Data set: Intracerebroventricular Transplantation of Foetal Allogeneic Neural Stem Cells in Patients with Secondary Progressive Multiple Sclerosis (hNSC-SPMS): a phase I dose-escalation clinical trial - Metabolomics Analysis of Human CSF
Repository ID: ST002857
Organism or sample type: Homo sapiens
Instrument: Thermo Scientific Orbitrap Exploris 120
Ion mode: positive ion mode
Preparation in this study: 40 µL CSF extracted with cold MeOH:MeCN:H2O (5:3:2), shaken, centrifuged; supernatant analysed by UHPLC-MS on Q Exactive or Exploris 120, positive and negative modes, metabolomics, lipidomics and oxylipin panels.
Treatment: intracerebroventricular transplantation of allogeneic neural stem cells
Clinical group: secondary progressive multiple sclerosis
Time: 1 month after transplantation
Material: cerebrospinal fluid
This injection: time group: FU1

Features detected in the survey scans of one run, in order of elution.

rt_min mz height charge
3.32 603.104 1.8e5 -
3.32 596.138 1.7e5 -
3.33 80.037 2.5e5 -
3.33 298.082 2.3e5 -
3.33 207.032 1.9e5 -
3.33 373.105 3.7e5 -
3.33 579.124 3.2e5 -
3.33 299.079 2.0e5 -
3.33 281.052 2.0e5 -
3.33 73.046 1.9e5 -
3.33 429.089 2.8e5 -
3.33 249.059 2.0e5 -
3.33 243.071 1.3e5 -
3.33 644.209 1.1e5 -
3.34 769.125 5.1e5 -
3.34 770.126 4.0e5 1
3.34 617.119 6.5e5 1
3.34 519.139 4.0e5 -
3.34 130.159 1.6e5 -
3.34 521.136 1.6e5 -
3.35 447.100 1.6e5 -
3.35 906.826 1.0e5 -
3.35 597.135 7.4e4 -
3.35 114.074 3.5e5 -
3.35 627.119 1.8e5 -
3.35 111.020 1.5e5 -
3.36 912.198 3.6e5 1
3.36 69.045 2.3e5 -
3.36 113.071 1.3e5 -
3.36 688.162 7.9e4 1
3.36 88.076 5.8e4 -
3.36 921.151 4.4e4 -
3.36 554.176 5.6e5 1
3.36 702.214 5.0e5 1
3.36 775.157 2.6e5 1
3.36 595.138 2.2e5 -
3.36 917.153 2.2e5 1
3.36 808.223 9.5e4 -
3.36 743.175 8.6e4 -
3.36 480.157 8.4e4 -
3.36 744.176 7.6e4 1
3.36 123.964 6.9e4 -
3.36 217.105 6.5e4 -
3.36 670.174 5.6e4 -
3.36 647.166 5.1e4 -
3.36 141.102 5.1e4 -
3.36 807.128 4.9e4 -
3.36 850.251 4.8e4 -
3.37 693.118 2.1e5 1
3.37 668.177 1.4e5 -
3.37 853.133 1.1e5 1
3.37 745.155 1.0e5 -
3.37 174.128 1.0e5 -
3.37 121.966 8.9e4 -
3.37 746.155 8.4e4 1
3.37 809.224 7.9e4 -
3.37 723.165 7.5e4 1
3.37 778.156 6.3e4 -
3.37 936.164 5.3e4 -
3.37 87.092 4.6e4 -
3.37 100.112 4.3e4 -
3.37 118.123 3.9e4 -
3.37 651.145 3.8e4 -
3.37 720.207 4.8e4 -
3.38 667.177 1.9e5 -
3.38 669.174 8.8e4 -
3.38 826.500 5.3e4 -
3.38 140.068 1.9e5 -
3.38 739.607 1.9e5 1
3.38 386.275 8.9e4 -
3.38 449.285 7.4e4 -
3.38 248.148 5.9e4 2
3.39 341.305 7.1e5 1
3.39 267.268 4.9e4 -
3.40 859.165 1.6e5 1
3.40 719.206 7.4e4 -
3.41 124.087 3.0e5 -
3.41 83.060 1.9e5 -
3.41 87.092 9.6e4 -
3.41 373.081 4.5e4 -
3.41 619.099 4.4e5 1
3.41 845.113 4.3e5 1
3.41 614.143 2.2e5 1
3.41 806.244 1.6e5 1
3.41 805.149 1.5e5 1
3.41 840.157 1.2e5 1
3.41 804.228 6.5e4 -
3.41 805.227 5.9e4 -
3.41 843.134 5.4e4 1
3.41 579.106 4.3e4 -
3.42 656.226 1.7e5 1
3.42 775.157 1.3e5 1
3.42 799.141 9.6e4 1
3.42 701.138 8.3e4 1
3.42 655.133 6.2e4 1
3.42 563.126 6.2e4 -
3.42 105.043 6.0e4 -
3.42 729.152 4.4e4 1
3.42 556.860 7.0e4 -
3.42 856.207 6.8e4 -
3.42 692.835 5.4e4 -
3.43 83.061 5.8e5 -
3.43 124.087 5.4e5 -
3.43 113.071 5.1e5 -
3.43 87.092 2.4e5 -
3.43 101.071 1.4e5 -
3.43 691.138 2.9e5 1
3.43 649.125 2.5e5 1
3.43 352.898 1.2e5 -
3.43 270.978 1.1e5 -
3.43 218.920 8.0e4 -
3.43 488.109 5.9e4 -
3.43 474.940 5.4e4 -
3.43 422.882 4.3e4 -
3.43 490.869 4.3e4 -
3.44 767.136 3.4e5 1
3.44 686.183 3.0e5 1
3.44 420.885 1.3e5 -
3.44 170.096 7.7e4 -
3.44 554.140 5.2e4 1
3.44 725.143 4.3e4 -
3.44 521.119 4.2e4 -
3.44 216.923 2.2e5 -
3.44 559.096 1.9e5 1
3.44 562.128 1.7e5 -
3.44 147.984 5.7e4 -
3.44 103.956 5.6e4 -
3.44 723.165 5.2e4 1
3.45 487.109 2.0e5 -
3.45 723.143 5.1e4 1
3.46 124.087 5.5e5 1
3.46 83.060 5.2e5 -
3.46 113.071 4.8e5 -
3.46 110.071 1.6e5 -
3.46 122.071 8.0e4 -
3.46 101.035 4.9e4 -
3.46 107.061 4.8e4 -
3.47 99.055 6.3e5 -
3.47 128.118 3.3e5 -
3.47 123.079 2.2e5 -
3.47 126.103 2.0e5 -
3.47 140.082 1.3e5 -
3.47 931.204 7.8e4 1
3.47 95.061 7.1e4 -
3.47 98.071 4.3e4 -
3.47 149.082 3.9e4 -
3.47 859.130 8.3e4 1
3.47 87.092 3.0e5 -
3.47 693.117 2.8e5 1
3.47 111.092 1.7e5 -
3.47 101.071 1.5e5 -
3.47 97.076 1.4e5 -
3.47 112.087 1.3e5 -
3.47 698.500 1.1e5 1
3.47 153.113 9.9e4 -
3.47 631.172 8.1e4 1
3.47 96.068 5.6e4 -
3.47 136.087 5.1e4 -
3.47 854.175 4.7e4 1
3.47 155.129 4.4e4 -
3.47 709.148 4.1e4 -
3.48 691.398 1.2e5 1
3.48 626.216 9.8e4 1
3.48 688.162 6.7e4 -
3.48 689.162 4.9e4 -
3.49 653.441 4.8e4 -
3.50 835.124 3.4e5 1
3.50 782.209 6.1e4 -
3.50 805.149 5.9e4 1
3.51 745.154 1.7e5 1
3.51 727.144 8.9e4 1
3.51 114.073 7.4e4 -
3.51 940.232 4.7e4 -
3.51 685.188 4.3e4 -
3.51 878.247 4.1e4 -
3.51 839.120 3.9e4 -
3.52 877.160 1.2e5 1
3.52 941.231 4.8e4 -
3.52 942.229 4.7e4 1
3.52 879.247 4.3e4 -
3.52 862.182 2.2e5 -
3.52 881.167 5.8e4 1
3.52 797.379 9.1e4 -
3.52 925.174 7.5e4 1
3.53 817.194 2.8e5 1
3.53 820.192 9.5e4 1
3.53 880.168 6.7e4 -
3.54 85.076 3.1e5 -
3.54 863.181 8.1e4 -
3.54 124.087 3.2e5 1
3.54 83.060 2.5e5 -
3.54 99.055 2.1e5 -
3.54 128.118 1.7e5 -
3.54 87.092 1.4e5 -
3.54 524.129 9.4e4 1
3.54 647.166 7.5e4 -
3.54 507.103 5.0e4 -
3.54 709.148 4.4e4 -
3.54 873.159 4.0e4 -
3.55 529.085 3.1e5 1
3.55 619.135 5.3e4 1
3.55 880.263 1.3e5 1
3.55 718.209 7.0e4 -
3.55 871.398 4.9e4 1
3.56 649.125 9.2e4 1
3.56 798.381 5.7e4 -
3.57 780.191 3.5e5 -
3.57 782.189 3.0e5 1
3.57 807.129 4.0e4 1
3.57 87.092 1.5e5 -
3.57 101.071 8.8e4 -
3.58 124.087 3.9e5 -
3.58 83.060 2.8e5 -
3.58 126.103 1.2e5 -
3.58 163.098 1.1e5 -
3.58 153.113 5.1e4 -
3.58 107.061 4.5e4 -
3.58 179.093 4.4e4 -
3.58 85.076 4.5e5 -
3.58 128.118 1.8e5 -
3.58 123.079 1.5e5 -
3.58 97.076 9.8e4 -
3.58 111.092 9.7e4 -
3.58 140.082 8.0e4 -
3.58 110.071 7.6e4 -
3.58 112.087 6.3e4 -
3.58 136.087 4.7e4 -
3.58 122.071 4.3e4 -
3.58 95.061 3.9e4 -
3.59 284.295 5.2e4 -
3.60 767.136 7.2e5 1
3.60 783.110 7.5e4 1
3.61 647.166 1.7e5 1
3.61 310.310 7.2e4 1
3.61 567.892 6.1e4 1
3.61 642.211 4.9e4 1
3.61 738.305 1.1e5 1
3.61 556.860 8.4e4 -
3.61 432.918 4.5e4 -
3.61 619.135 4.0e4 -
3.61 759.234 3.9e4 1
3.62 743.260 6.2e5 1
3.62 718.209 2.7e5 1
3.62 843.134 7.6e4 1
3.62 228.956 7.4e4 -
3.62 739.138 7.1e4 1
3.62 472.902 2.8e5 1
3.62 635.880 4.7e4 1
3.62 326.877 4.4e4 -
3.62 248.170 4.0e4 -
3.63 431.917 1.1e5 -
3.63 786.165 3.9e4 1
3.64 87.092 1.6e5 -
3.64 499.905 7.2e4 -
3.64 747.258 4.0e4 -
3.64 737.159 2.8e5 1
3.64 704.458 1.8e5 1
3.64 855.207 1.5e5 1
3.64 726.531 3.9e4 1
3.65 135.003 1.2e5 -
3.65 698.500 9.8e4 1
3.65 667.177 7.5e4 1
3.65 704.193 5.5e5 1
3.65 703.455 3.8e5 -
3.65 669.156 3.5e5 1
3.65 777.136 1.4e5 1
3.65 720.226 7.9e4 -
3.65 732.225 6.1e4 1
3.65 354.895 4.0e4 -
3.65 731.131 4.0e4 1
3.66 857.207 7.6e4 1
3.66 769.115 5.8e4 1
3.66 88.076 5.4e4 -
3.66 880.827 5.1e4 -
3.66 799.119 4.2e4 1
3.66 693.117 3.7e5 1
3.66 688.162 1.8e5 1
3.66 760.201 4.1e4 -
3.66 483.133 4.1e4 -
3.67 488.873 1.1e5 -
3.67 744.852 1.0e5 -
3.67 99.055 6.6e5 -
3.67 124.087 6.2e5 1
3.67 83.060 5.6e5 -
3.67 113.071 5.1e5 -
3.67 123.079 3.3e5 -
3.67 128.118 2.4e5 -
3.67 87.092 2.3e5 -
3.67 163.098 1.7e5 -
3.67 126.103 1.6e5 -
3.67 140.082 1.6e5 -
3.67 101.071 1.3e5 -
3.67 111.092 1.3e5 -
3.67 110.071 1.2e5 -
3.67 97.076 1.2e5 -
3.67 122.071 9.2e4 -
3.67 112.087 8.9e4 -
3.67 95.061 6.7e4 -
3.67 96.068 6.3e4 -
3.67 107.061 5.9e4 -
3.67 98.072 5.5e4 -
3.67 136.087 5.1e4 -
3.67 101.035 5.1e4 -
3.67 151.098 4.8e4 -
3.67 138.103 4.6e4 -
3.67 101.108 4.5e4 -
3.67 703.867 4.5e4 -
3.67 149.082 4.4e4 -
3.68 165.113 5.3e4 -
3.68 179.093 4.5e4 -
3.68 691.175 1.3e5 1
3.68 945.200 7.8e4 1
3.69 686.219 1.0e5 1
3.69 761.105 6.4e4 1
3.70 112.018 5.1e4 -
3.70 789.117 4.9e4 1
3.70 767.136 2.1e5 1
3.70 745.154 1.3e5 1
3.70 762.181 2.7e5 1
3.70 727.144 7.5e4 1
3.70 859.128 5.1e4 1
3.70 100.076 4.5e4 -
3.71 808.224 8.6e4 1
3.71 807.128 7.2e4 1
3.71 835.124 5.6e4 1
3.72 125.071 8.6e4 -
3.72 84.044 4.5e4 -
3.72 127.087 4.1e4 -
3.73 83.060 7.3e5 -
3.73 804.246 3.7e5 -
3.73 165.113 1.0e5 -
3.73 551.166 6.6e4 -
3.73 100.112 6.2e4 -
3.73 112.112 4.4e4 -
3.73 596.223 1.9e5 1
3.73 237.081 4.3e4 -
3.74 390.111 1.4e5 -
3.74 728.160 9.2e4 -
3.74 103.956 8.8e4 -
3.74 521.136 5.7e5 1
3.74 746.190 3.4e5 -
3.74 765.159 2.7e5 -
3.75 503.108 4.6e5 -
3.75 669.157 4.6e5 1
3.75 299.062 4.5e5 -
3.75 725.163 3.8e5 -
3.75 726.167 3.2e5 1
3.75 430.089 1.9e5 -
3.75 769.163 8.5e4 -
3.75 224.067 7.2e4 -
3.76 872.161 1.3e5 -
3.76 374.098 1.2e5 -
3.76 809.165 1.0e5 -
3.76 67.042 9.3e4 -
3.76 373.081 8.5e4 -
3.76 188.092 7.6e4 -
3.76 704.192 5.5e5 1
3.76 747.192 1.5e5 -
3.76 752.144 8.9e4 -
3.77 780.192 2.0e5 -
3.77 174.128 1.7e5 -
3.77 671.156 1.6e5 -
3.77 873.155 1.2e5 -
3.77 890.234 1.2e5 -
3.77 261.131 1.2e5 -
3.77 791.246 1.2e5 -
3.77 79.029 1.1e5 -
3.77 702.214 1.0e5 -
3.77 429.089 4.4e5 -
3.77 766.165 4.1e5 1
3.77 928.269 3.6e5 -
3.77 308.026 2.9e5 -
3.77 827.243 2.7e5 -
3.77 871.158 2.5e5 -
3.77 382.045 2.1e5 -
3.77 505.105 2.0e5 -
3.78 707.170 5.0e5 1
3.78 69.045 3.4e5 -
3.78 248.059 3.4e5 -
3.78 270.978 1.7e5 -
3.78 751.143 1.4e5 -
3.78 352.898 4.5e5 -
3.78 488.872 4.4e5 -
3.78 692.834 3.9e5 -
3.78 411.094 3.1e5 -
3.78 624.848 3.0e5 -
3.78 760.824 2.7e5 -
3.78 357.067 2.2e5 -
3.78 504.108 2.0e5 -
3.78 298.082 2.0e5 -
3.78 281.051 1.9e5 -
3.78 105.042 1.8e5 -
3.78 141.102 1.6e5 -
3.78 383.204 1.4e5 -
3.78 891.233 1.3e5 -
3.78 790.246 1.3e5 -
3.78 829.244 1.3e5 -
3.78 391.109 1.1e5 -
3.79 595.223 6.9e5 1
3.79 389.112 5.4e5 -
